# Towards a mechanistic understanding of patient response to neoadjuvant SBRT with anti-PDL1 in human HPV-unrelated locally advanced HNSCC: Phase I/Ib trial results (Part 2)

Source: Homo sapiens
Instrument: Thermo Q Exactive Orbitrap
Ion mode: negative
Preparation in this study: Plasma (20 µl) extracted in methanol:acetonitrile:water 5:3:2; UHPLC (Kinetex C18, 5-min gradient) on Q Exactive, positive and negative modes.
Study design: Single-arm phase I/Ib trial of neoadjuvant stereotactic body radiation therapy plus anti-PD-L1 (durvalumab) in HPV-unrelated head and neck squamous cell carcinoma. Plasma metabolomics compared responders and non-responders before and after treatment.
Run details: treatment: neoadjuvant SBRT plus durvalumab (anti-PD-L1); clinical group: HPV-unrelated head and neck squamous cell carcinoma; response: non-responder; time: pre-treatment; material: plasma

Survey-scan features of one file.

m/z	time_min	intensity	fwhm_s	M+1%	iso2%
253.108	1.80	6.6e4	2	-	-
175.079	1.80	5.2e4	4	-	-
93.000	1.80	2.9e4	5	-	-
329.109	1.80	1.6e4	5	-	-
208.939	1.80	1.5e4	2	-	-
505.208	1.80	1.2e5	2	-	-
82.040	1.80	1.0e5	17	-	-
471.242	1.80	9.2e4	2	-	-
225.113	1.80	8.1e4	3	-	-
235.117	1.80	7.6e4	2	-	-
177.004	1.80	6.5e4	2	-	-
363.061	1.80	6.3e4	3	-	-
115.919	1.80	5.5e4	6	-	-
301.041	1.80	5.1e4	4	-	-
144.922	1.80	3.9e4	5	-	-
175.024	1.80	3.4e4	2	-	-
197.118	1.80	2.8e4	6	-	-
223.101	1.80	2.6e4	3	-	-
209.085	1.80	2.3e4	3	-	-
307.052	1.80	1.9e4	4	-	-
313.166	1.80	1.9e4	5	-	-
136.039	1.80	1.6e4	6	-	-
227.201	1.80	1.4e4	12	-	-
180.972	1.80	1.3e4	2	-	-
79.029	1.80	1.1e4	3	-	-
221.067	1.81	1.6e5	5	-	-
222.121	1.81	1.1e5	2	13	-
435.146	1.81	1.1e5	2	-	-
345.050	1.81	1.0e5	8	16	-
461.203	1.81	9.5e4	2	-	-
446.291	1.81	9.1e4	3	-	-
607.244	1.81	8.7e4	2	-	-
289.106	1.81	8.7e4	2	-	-
300.043	1.81	7.1e4	3	-	-
343.140	1.81	6.2e4	1	-	-
267.073	1.81	5.9e4	5	-	-
297.134	1.81	5.4e4	2	-	-
197.807	1.81	5.4e4	7	-	-
195.810	1.81	4.7e4	4	-	-
160.934	1.81	4.7e4	6	-	-
359.066	1.81	4.6e4	9	-	-
168.102	1.81	3.8e4	2	-	-
377.022	1.81	3.6e4	4	-	-
276.054	1.81	3.5e4	5	-	-
199.804	1.81	3.2e4	3	-	-
267.124	1.81	3.1e4	4	-	-
283.155	1.81	3.0e4	6	-	-
297.065	1.81	2.7e4	6	-	-
231.160	1.81	2.7e4	6	-	-
287.150	1.81	2.6e4	7	-	-
341.003	1.81	2.5e4	4	-	-
76.968	1.81	2.4e4	4	-	-
401.916	1.81	2.3e4	3	-	-
363.942	1.81	2.2e4	3	-	-
399.919	1.81	2.2e4	3	-	-
302.073	1.81	2.1e4	5	-	-
339.002	1.81	1.9e4	3	-	-
297.171	1.81	1.8e4	7	-	-
196.842	1.81	1.7e4	6	-	-
99.924	1.81	1.7e4	5	-	-
365.939	1.81	1.7e4	2	-	-
92.926	1.81	1.6e4	11	-	-
281.088	1.81	1.5e4	4	-	-
155.082	1.81	1.4e4	4	-	-
159.938	1.81	1.4e4	5	-	-
152.967	1.81	1.4e4	3	-	-
108.044	1.81	1.3e4	4	-	-
156.990	1.81	1.3e4	3	-	-
115.002	1.81	1.2e4	11	-	-
311.150	1.81	1.2e4	3	-	-
343.212	1.81	1.1e4	7	-	-
498.289	1.82	1.4e5	2	29	-
427.216	1.82	8.4e4	2	-	-
181.086	1.82	7.3e4	2	-	-
211.097	1.82	4.1e4	4	-	-
590.346	1.82	4.1e4	8	36	-
359.171	1.82	2.7e4	2	-	-
342.000	1.82	2.6e4	5	-	-
92.032	1.82	1.4e4	7	-	-
237.112	1.82	3.1e4	2	-	-
295.155	1.82	2.2e4	4	-	-
604.362	1.82	2.0e4	8	-	-
307.065	1.82	1.3e4	4	-	-
227.128	1.83	1.5e5	5	12	-
199.133	1.83	1.1e5	3	-	-
443.141	1.83	4.7e4	5	33	-
399.222	1.83	4.5e4	2	-	-
578.346	1.83	3.4e4	7	-	-
183.138	1.83	2.8e4	3	-	-
193.086	1.83	2.5e4	4	-	-
265.093	1.83	2.5e4	6	-	-
162.019	1.83	2.2e4	4	-	-
137.891	1.83	2.1e4	5	-	-
155.865	1.83	2.1e4	4	-	-
327.181	1.83	1.7e4	4	-	-
165.091	1.83	1.6e4	2	-	-
242.078	1.83	1.6e4	4	-	-
251.113	1.83	1.4e4	7	-	-
141.054	1.83	1.1e4	3	-	-
135.970	1.83	1.1e4	11	-	-
136.890	1.84	1.7e5	5	-	-
195.102	1.84	1.6e5	2	-	-
237.098	1.84	9.7e4	10	-	-
564.331	1.84	6.5e4	6	29	-
135.894	1.84	5.8e4	4	-	-
425.201	1.84	3.8e4	2	-	-
132.899	1.84	2.2e4	5	-	-
378.241	1.84	2.0e4	11	-	-
167.107	1.84	1.9e4	4	-	-
287.186	1.84	1.9e4	5	-	-
608.318	1.84	1.8e4	4	-	-
136.015	1.84	1.7e4	2	-	-
158.911	1.84	1.6e4	7	-	-
160.910	1.84	1.4e4	8	-	-
205.107	1.84	1.3e4	8	-	-
187.133	1.85	1.5e5	3	-	-
397.223	1.85	6.8e4	2	-	-
159.117	1.86	1.3e5	2	-	-
290.197	1.86	1.1e5	2	-	-
251.129	1.86	7.0e4	3	-	-
530.301	1.86	4.4e4	5	26	32
272.187	1.86	4.0e4	3	-	-
213.149	1.86	3.2e4	5	-	-
301.202	1.86	2.4e4	3	-	-
281.139	1.86	2.3e4	5	-	-
94.924	1.86	1.0e4	8	-	-
134.024	1.86	1.2e4	2	-	-
380.257	1.86	7.9e3	2	-	-
583.256	1.87	5.7e4	2	-	-
341.197	1.87	4.3e4	2	-	-
253.144	1.87	3.6e4	5	-	-
182.988	1.87	2.2e4	2	-	-
463.306	1.87	1.4e4	2	-	-
209.118	1.87	1.4e4	5	-	-
570.367	1.87	1.3e4	8	-	-
313.114	1.87	1.1e4	7	-	-
636.349	1.87	1.0e4	2	-	-
219.088	1.87	6.3e3	7	-	-
507.223	1.89	1.8e5	2	26	-
310.164	1.89	6.6e4	1	-	-
163.075	1.89	4.8e4	2	-	-
223.028	1.89	2.8e4	3	-	-
225.149	1.89	2.3e4	4	-	-
582.378	1.90	1.2e5	11	29	-
161.099	1.90	6.6e4	10	-	-
569.365	1.90	5.3e4	10	-	-
254.176	1.90	5.3e4	3	-	-
329.233	1.90	4.6e4	2	-	-
325.166	1.90	4.0e4	2	-	-
227.165	1.90	2.6e4	3	-	-
281.176	1.90	1.3e4	3	-	-
288.182	1.90	7.7e3	3	-	-
240.160	1.90	1.7e5	4	14	-
580.362	1.90	1.4e5	4	28	-
138.018	1.90	1.3e5	3	-	-
421.223	1.90	1.3e5	2	-	-
534.984	1.90	1.1e5	2	-	-
283.104	1.90	8.0e4	10	-	-
263.129	1.90	7.5e4	2	-	-
135.944	1.90	4.2e4	7	-	-
327.218	1.90	2.2e4	4	-	-
558.333	1.90	1.8e4	9	-	-
745.550	1.90	1.5e4	7	49	-
557.321	1.90	1.2e4	2	-	-
775.597	1.90	1.2e4	12	-	-
313.202	1.90	8.5e3	8	-	-
737.538	1.90	8.5e3	5	-	-
403.252	1.90	8.0e3	7	-	-
201.149	1.91	8.4e4	3	-	-
315.181	1.91	3.1e4	2	-	-
208.105	1.91	1.6e4	5	-	-
311.186	1.91	7.1e3	5	-	-
180.077	1.91	7.1e3	5	-	-
103.002	1.91	6.9e3	5	-	-
219.105	1.92	9.2e4	2	-	-
281.088	1.92	5.3e4	2	-	-
235.082	1.92	4.7e4	2	-	-
241.180	1.92	1.6e4	4	-	-
309.153	1.92	1.2e4	2	-	-
619.289	1.93	1.2e5	2	34	-
150.001	1.93	6.9e4	3	-	-
595.289	1.93	5.1e4	2	-	-
556.323	1.93	4.0e4	3	-	-
570.341	1.93	2.4e4	2	-	-
79.955	1.93	1.3e4	4	-	-
125.096	1.93	8.5e3	4	-	-
256.192	1.94	6.7e4	3	-	-
211.133	1.94	2.2e4	12	-	-
855.596	1.94	1.2e4	13	56	-
857.675	1.94	1.2e4	14	61	-
800.545	1.94	1.2e4	12	64	-
719.536	1.94	9.1e3	9	-	-
855.659	1.94	8.3e3	11	-	-
255.160	1.95	1.5e5	2	13	-
802.561	1.95	1.4e5	14	49	-
480.309	1.95	1.3e5	5	24	-
279.164	1.95	1.1e5	2	-	-
365.164	1.95	1.0e5	6	19	-
747.566	1.95	9.8e4	8	34	13
816.576	1.95	9.3e4	6	45	-
